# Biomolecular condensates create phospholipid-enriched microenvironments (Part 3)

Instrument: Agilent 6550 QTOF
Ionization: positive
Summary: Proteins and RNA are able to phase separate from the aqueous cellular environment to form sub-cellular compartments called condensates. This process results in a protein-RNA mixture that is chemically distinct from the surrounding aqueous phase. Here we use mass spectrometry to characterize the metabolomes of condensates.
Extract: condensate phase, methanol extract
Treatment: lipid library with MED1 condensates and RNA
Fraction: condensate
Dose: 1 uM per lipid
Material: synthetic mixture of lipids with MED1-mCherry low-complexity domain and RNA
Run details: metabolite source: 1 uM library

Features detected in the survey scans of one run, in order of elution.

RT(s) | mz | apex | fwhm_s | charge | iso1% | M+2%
1675 | 229.180 | 1.0e4 | 4 | - | - | -
1676 | 296.217 | 3.4e4 | 45 | - | - | -
1677 | 267.125 | 4.2e4 | 45 | - | - | -
1677 | 338.234 | 2.5e4 | 45 | - | - | -
1677 | 227.202 | 2.4e4 | 45 | - | - | -
1677 | 127.076 | 2.0e4 | 45 | - | - | -
1677 | 267.195 | 2.0e4 | 45 | - | - | -
1677 | 109.102 | 1.7e4 | 45 | - | - | -
1677 | 198.158 | 1.3e4 | 45 | - | - | -
1677 | 245.190 | 1.2e4 | 45 | - | - | -
1677 | 266.184 | 1.2e4 | 45 | - | - | -
1677 | 121.064 | 9.7e3 | 5 | - | - | -
1678 | 215.129 | 4.2e4 | 45 | - | - | -
1678 | 155.071 | 3.2e4 | 45 | - | - | -
1678 | 335.234 | 2.6e4 | 45 | - | - | -
1678 | 203.141 | 2.6e4 | 45 | - | - | -
1678 | 213.149 | 2.3e4 | 45 | - | - | -
1678 | 241.217 | 2.3e4 | 45 | - | - | -
1678 | 279.269 | 1.6e4 | 45 | - | - | -
1678 | 331.055 | 1.5e4 | 45 | - | - | -
1678 | 185.155 | 1.4e4 | 45 | - | - | -
1678 | 233.191 | 1.4e4 | 45 | - | - | -
1678 | 240.168 | 1.4e4 | 45 | - | - | -
1678 | 211.170 | 1.2e4 | 45 | - | - | -
1679 | 177.089 | 4.3e4 | 45 | - | - | -
1679 | 267.160 | 4.1e4 | 45 | - | - | -
1679 | 291.267 | 2.5e4 | 45 | - | - | -
1679 | 255.233 | 2.2e4 | 45 | - | - | -
1679 | 247.227 | 1.4e4 | 45 | - | - | -
1679 | 201.113 | 1.3e4 | 45 | - | - | -
1679 | 111.081 | 1.1e4 | 45 | - | - | -
1679 | 449.290 | 1.1e4 | 10 | - | - | -
1682 | 249.186 | 3.9e4 | 45 | - | - | -
1682 | 227.160 | 2.8e4 | 45 | - | - | -
1682 | 191.107 | 2.3e4 | 45 | - | - | -
1682 | 299.163 | 2.0e4 | 45 | - | - | -
1682 | 175.112 | 1.8e4 | 45 | - | - | -
1682 | 214.091 | 1.7e4 | 45 | - | - | -
1682 | 253.178 | 1.3e4 | 45 | - | - | -
1682 | 181.160 | 1.2e4 | 45 | - | - | -
1682 | 217.122 | 1.2e4 | 45 | - | - | -
1682 | 275.257 | 1.2e4 | 39 | - | - | -
1682 | 247.169 | 9.5e3 | 10 | - | - | -
1683 | 238.226 | 4.3e4 | 45 | - | - | -
1683 | 269.175 | 4.0e4 | 45 | - | - | -
1683 | 328.213 | 2.9e4 | 45 | - | - | -
1683 | 137.061 | 2.8e4 | 45 | - | - | -
1683 | 213.186 | 2.2e4 | 45 | - | - | -
1683 | 199.170 | 1.9e4 | 45 | - | - | -
1683 | 261.243 | 1.6e4 | 45 | - | - | -
1683 | 167.107 | 1.3e4 | 45 | - | - | -
1683 | 179.107 | 1.3e4 | 45 | - | - | -
1683 | 253.216 | 1.2e4 | 45 | - | - | -
1683 | 352.234 | 1.0e4 | 12 | - | - | -
1685 | 149.061 | 4.3e4 | 45 | - | - | -
1685 | 279.193 | 4.2e4 | 45 | - | - | -
1685 | 179.072 | 1.7e4 | 45 | - | - | -
1685 | 143.107 | 1.0e4 | 23 | - | - | -
1686 | 323.186 | 2.4e4 | 45 | - | - | -
1688 | 171.139 | 1.9e4 | 45 | - | - | -
1688 | 269.248 | 1.9e4 | 45 | - | - | -
1688 | 269.209 | 1.0e4 | 8 | - | - | -
1688 | 197.119 | 1.0e4 | 7 | - | - | -
1688 | 384.261 | 9.7e3 | 6 | - | - | -
1688 | 281.211 | 9.5e3 | 15 | - | - | -
1689 | 181.123 | 1.5e4 | 45 | - | - | -
1689 | 287.237 | 1.4e4 | 45 | - | - | -
1689 | 283.265 | 1.2e4 | 15 | - | - | -
1689 | 102.092 | 1.2e4 | 32 | - | - | -
1690 | 358.224 | 1.4e4 | 45 | - | - | -
1690 | 201.089 | 1.4e4 | 45 | - | - | -
1690 | 261.222 | 1.3e4 | 45 | - | - | -
1690 | 265.215 | 1.2e4 | 45 | - | - | -
1690 | 251.129 | 1.2e4 | 45 | - | - | -
1690 | 232.156 | 1.1e4 | 26 | - | - | -
1690 | 109.065 | 1.1e4 | 15 | - | - | -
1691 | 107.050 | 3.4e4 | 45 | - | - | -
1691 | 163.040 | 3.3e4 | 45 | - | - | -
1691 | 224.129 | 3.1e4 | 45 | - | - | -
1691 | 282.280 | 2.4e4 | 45 | - | - | -
1691 | 205.160 | 2.4e4 | 45 | - | - | -
1691 | 153.092 | 2.0e4 | 45 | - | - | -
1691 | 219.105 | 1.9e4 | 12 | - | - | -
1691 | 177.128 | 1.2e4 | 45 | - | - | -
1691 | 190.108 | 1.0e4 | 5 | - | - | -
1691 | 215.163 | 9.6e3 | 11 | - | - | -
1692 | 189.089 | 2.9e4 | 45 | - | - | -
1692 | 211.099 | 1.6e4 | 45 | - | - | -
1692 | 386.255 | 8.6e3 | 4 | - | - | -
1693 | 346.011 | 3.7e4 | 45 | - | - | -
1693 | 195.175 | 1.3e4 | 45 | - | - | -
1693 | 228.233 | 9.6e3 | 21 | - | - | -
1694 | 138.092 | 2.7e4 | 45 | - | - | -
1694 | 181.051 | 2.3e4 | 45 | - | - | -
1694 | 132.067 | 2.3e4 | 45 | - | - | -
1694 | 250.114 | 1.1e4 | 34 | - | - | -
1695 | 171.103 | 1.8e4 | 45 | - | - | -
1695 | 123.045 | 1.6e4 | 45 | - | - | -
1697 | 187.097 | 2.2e4 | 45 | - | - | -
1697 | 179.144 | 1.2e4 | 30 | - | - | -
1697 | 211.206 | 1.0e4 | 15 | - | - | -
1700 | 95.086 | 2.0e4 | 45 | - | - | -
1700 | 282.245 | 1.5e4 | 45 | - | - | -
1702 | 323.136 | 3.4e4 | 45 | - | - | -
1702 | 239.128 | 2.5e4 | 42 | - | - | -
1702 | 123.081 | 1.4e4 | 45 | - | - | -
1702 | 143.082 | 1.2e4 | 45 | - | - | -
1702 | 267.232 | 1.1e4 | 16 | - | - | -
1702 | 229.180 | 1.1e4 | 22 | - | - | -
1702 | 269.209 | 1.0e4 | 11 | - | - | -
1702 | 141.092 | 3.9e4 | 45 | - | - | -
1704 | 219.104 | 1.9e4 | 14 | - | - | -
1704 | 289.250 | 1.6e4 | 45 | - | - | -
1704 | 233.116 | 1.1e4 | 45 | - | - | -
1706 | 228.234 | 1.0e4 | 10 | - | - | -
1707 | 327.207 | 3.3e4 | 45 | - | - | -
1707 | 285.171 | 2.8e4 | 45 | - | - | -
1707 | 313.194 | 2.6e4 | 45 | - | - | -
1707 | 187.073 | 2.1e4 | 45 | - | - | -
1707 | 273.221 | 1.3e4 | 45 | - | - | -
1707 | 211.133 | 1.2e4 | 45 | - | - | -
1707 | 99.045 | 1.1e4 | 45 | - | - | -
1707 | 109.065 | 1.0e4 | 12 | - | - | -
1707 | 121.064 | 9.6e3 | 12 | - | - | -
1708 | 265.254 | 3.6e4 | 45 | - | - | -
1708 | 183.102 | 2.3e4 | 45 | - | - | -
1708 | 155.107 | 1.7e4 | 45 | - | - | -
1708 | 256.191 | 1.6e4 | 45 | - | - | -
1708 | 280.164 | 1.5e4 | 45 | - | - | -
1708 | 258.178 | 1.4e4 | 45 | - | - | -
1708 | 239.199 | 1.3e4 | 45 | - | - | -
1708 | 177.058 | 1.1e4 | 14 | - | - | -
1708 | 270.144 | 9.7e3 | 12 | - | - | -
1709 | 449.291 | 1.1e4 | 7 | - | - | -
1709 | 232.156 | 1.0e4 | 12 | - | - | -
1711 | 174.077 | 4.2e4 | 45 | - | - | -
1711 | 306.131 | 2.4e4 | 45 | - | - | -
1711 | 210.194 | 2.2e4 | 45 | - | - | -
1711 | 247.206 | 1.4e4 | 45 | - | - | -
1711 | 314.097 | 1.1e4 | 45 | - | - | -
1711 | 279.231 | 1.1e4 | 14 | - | - | -
1719 | 229.179 | 1.1e4 | 6 | - | - | -
1720 | 121.064 | 1.0e4 | 12 | - | - | -
1721 | 159.103 | 1.0e4 | 5 | - | - | -
1721 | 199.097 | 9.0e3 | 6 | - | - | -
1722 | 143.107 | 1.0e4 | 13 | - | - | -
1722 | 281.211 | 9.1e3 | 9 | - | - | -
1725 | 177.057 | 1.1e4 | 9 | - | - | -
1727 | 219.105 | 1.8e4 | 12 | - | - | -
1727 | 250.113 | 1.1e4 | 9 | - | - | -
1728 | 111.081 | 1.1e4 | 19 | - | - | -
1729 | 239.128 | 2.5e4 | 13 | - | - | -
1730 | 190.108 | 9.9e3 | 8 | - | - | -
1735 | 211.206 | 1.2e4 | 19 | - | - | -
